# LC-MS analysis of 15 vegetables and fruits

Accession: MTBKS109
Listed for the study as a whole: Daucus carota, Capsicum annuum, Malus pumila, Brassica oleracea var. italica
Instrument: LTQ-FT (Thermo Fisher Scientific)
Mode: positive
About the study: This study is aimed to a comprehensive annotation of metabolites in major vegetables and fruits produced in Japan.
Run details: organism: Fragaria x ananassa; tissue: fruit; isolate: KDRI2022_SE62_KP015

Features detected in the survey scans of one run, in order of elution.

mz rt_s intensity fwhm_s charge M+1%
199.029 3738 7.4e3 100 - -
382.245 3738 4.2e3 37 - -
674.484 3745 1.3e4 54 - -
344.268 3745 6.0e3 26 - -
244.190 3749 3.2e4 27 - -
226.180 3749 8.8e3 20 - -
1105.686 3749 8.4e3 31 - -
1120.611 3754 9.5e3 70 - -
613.692 3759 1.1e4 170 - -
392.284 3759 7.5e3 93 - -
390.266 3759 5.9e3 136 - -
677.021 3762 2.6e4 136 - -
227.982 3766 6.2e3 25 - -
500.307 3770 8.0e3 34 - -
395.221 3780 6.2e3 70 - -
1105.640 3783 8.1e3 39 - -
959.676 3786 9.1e3 77 - -
489.356 3792 1.4e4 16 - -
615.791 3792 1.0e4 123 - -
670.713 3792 8.9e3 111 - -
423.236 3795 6.8e3 23 - -
401.253 3799 8.6e3 17 - -
675.337 3799 5.2e3 16 - -
376.235 3799 4.4e3 32 - -
750.986 3802 7.3e3 42 - -
674.483 3805 1.2e4 17 - -
357.152 3805 5.8e3 17 - -
672.382 3805 5.2e3 50 - -
751.766 3809 8.8e3 103 - -
274.092 3809 3.0e3 29 - -
532.312 3812 1.5e4 21 - -
363.291 3812 5.6e3 18 - -
600.146 3816 1.7e4 14 - -
392.288 3816 6.1e3 29 - -
675.321 3816 6.0e3 72 - -
265.142 3816 4.3e3 20 - -
254.102 3819 4.6e3 29 - -
1120.613 3832 9.1e3 58 - -
1124.098 3832 7.6e3 36 - -
846.066 3832 6.4e3 32 - -
